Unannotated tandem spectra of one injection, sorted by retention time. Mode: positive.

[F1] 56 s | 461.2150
143.0692   7%; 173.0885   7%; 181.9437   9%; 203.0853   13%; 221.0837   7%;
223.1183   9%; 242.0972   100%; 243.0995   34%; 253.0665   80%; 254.0511   9%;
255.0583   7%; 266.0831   9%; 276.0814   17%; 285.1516   6%; 296.0578   8%;
315.0313   9%; 319.0023   9%; 322.9309   8%; 329.0812   7%; 338.0865   8%;
343.1062   10%; 361.0659   6%; 392.9458   10%; 396.0237   11%; 397.1096   9%;
439.8451   6%; 446.0971   6%; 457.1706   6%

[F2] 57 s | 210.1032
77.0579   19%; 79.0639   4%; 87.0425   44%; 89.0598   27%; 103.0371   40%;
103.0751   8%; 107.0677   11%; 115.0057   3%; 115.9998   3%; 121.0477   6%;
122.0738   4%; 124.0829   2%; 131.0665   5%; 133.0833   6%; 134.0881   2%;
146.0583   7%; 147.0631   12%; 148.0423   4%; 162.9052   2%; 163.0951   100%;
164.0495   3%; 164.0988   12%; 165.0732   2%; 165.0980   2%; 191.0923   7%;
192.0746   2%; 192.0958   4%; 195.1232   3%

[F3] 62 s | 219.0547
81.0372   9%; 90.0529   32%; 98.0224   11%; 130.0494   17%; 133.0231   17%;
142.0430   15%; 151.0244   7%; 166.0831   11%; 171.0334   8%; 172.9607   10%;
173.0424   22%; 184.0648   9%; 187.0352   14%; 191.0522   20%; 205.9919   11%;
209.0702   20%; 214.9274   7%; 217.1029   100%

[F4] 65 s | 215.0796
113.0661   59%; 114.0507   49%; 144.9997   54%; 167.9540   44%; 183.0825   59%;
187.1521   49%; 198.0715   73%; 198.1481   90%; 200.0264   56%; 215.0827   100%

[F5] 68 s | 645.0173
84.0781   55%; 240.0081   48%; 270.0672   40%; 276.9820   43%; 292.0133   29%;
305.0469   41%; 327.0175   34%; 350.8233   29%; 353.1111   40%; 358.2127   45%;
385.2198   40%; 390.1594   31%; 447.1575   29%; 453.5141   38%; 463.1732   34%;
463.4201   36%; 466.0681   29%; 484.0435   50%; 494.1372   40%; 495.8442   38%;
554.9122   33%; 563.5394   31%; 573.4988   72%; 574.9753   40%; 586.4767   50%;
591.0267   50%; 641.2950   31%; 645.0159   100%

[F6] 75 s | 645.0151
80.9353   55%; 126.0538   76%; 313.1219   82%; 319.1066   47%; 332.1071   53%;
369.9715   100%; 378.0152   74%; 418.1698   100%; 481.9185   50%; 515.9302   50%;
551.9284   53%; 554.9430   47%; 563.4565   58%; 567.3481   50%; 587.3621   47%;
592.3441   92%; 602.0078   89%; 608.9551   63%

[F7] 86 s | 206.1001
117.0546   5%; 118.0633   6%; 119.9653   4%; 132.0841   5%; 135.1128   4%;
142.0597   5%; 144.0845   4%; 146.0587   18%; 149.1321   5%; 160.0757   4%;
160.9944   6%; 169.1238   4%; 181.7901   4%; 181.9464   5%; 187.9863   4%;
188.0697   100%; 189.0744   18%; 189.1677   4%; 206.0999   5%

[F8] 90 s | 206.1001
118.0644   8%; 130.0680   3%; 132.0788   3%; 142.0789   4%; 143.0700   3%;
144.0795   8%; 144.1094   3%; 146.0597   23%; 148.0585   3%; 159.0909   5%;
170.0634   7%; 178.9886   3%; 188.0712   100%; 189.0705   7%

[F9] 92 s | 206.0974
115.0528   4%; 116.0602   2%; 118.0648   3%; 130.0652   4%; 131.0717   2%;
132.0785   11%; 143.0707   5%; 144.0823   6%; 146.0589   28%; 147.0644   4%;
149.1311   2%; 159.0929   7%; 164.1586   2%; 188.0690   100%; 189.0402   2%;
189.0707   12%; 206.0999   4%

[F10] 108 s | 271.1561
89.0598   10%; 103.0373   24%; 105.0351   2%; 119.0684   3%; 121.0854   5%;
131.0701   6%; 133.0848   22%; 147.0630   3%; 148.0716   2%; 151.0952   3%;
165.0718   2%; 177.1120   3%; 207.1218   27%; 208.1263   3%; 235.1154   17%;
236.1173   3%; 250.2950   2%; 253.1282   100%; 254.1078   3%; 254.1345   7%;
255.1272   4%

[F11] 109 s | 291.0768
84.0839   8%; 123.0418   5%; 145.0192   8%; 150.0312   4%; 152.9717   5%;
156.8995   5%; 159.0279   4%; 160.9975   6%; 168.8473   5%; 177.0399   13%;
189.0505   7%; 195.0513   8%; 195.1380   5%; 196.9145   5%; 203.0544   8%;
205.1033   5%; 207.0565   11%; 213.9762   5%; 221.0670   8%; 231.0903   5%;
245.0849   4%; 263.0151   5%; 265.0995   5%; 287.0513   8%; 289.0882   100%;
289.1541   8%; 289.1770   28%; 291.0775   62%

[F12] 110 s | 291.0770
85.0514   5%; 115.0037   4%; 145.0169   5%; 151.0267   7%; 152.0267   3%;
164.0569   5%; 177.0451   13%; 179.0945   6%; 181.1036   3%; 195.0555   3%;
196.9243   5%; 198.1484   5%; 207.0544   5%; 212.1661   3%; 221.0644   5%;
227.2046   4%; 231.0785   10%; 232.9340   5%; 244.1506   4%; 245.1457   4%;
247.0718   4%; 247.1055   5%; 263.0490   5%; 265.1038   5%; 277.9749   4%;
289.0895   80%; 289.1772   7%; 291.0785   100%

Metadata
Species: Homo sapiens
MS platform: maXis
Study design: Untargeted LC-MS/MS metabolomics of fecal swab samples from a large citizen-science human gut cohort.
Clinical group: healthy
Extract: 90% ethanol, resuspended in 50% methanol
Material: feces
Title: AmericanGut3K dataset
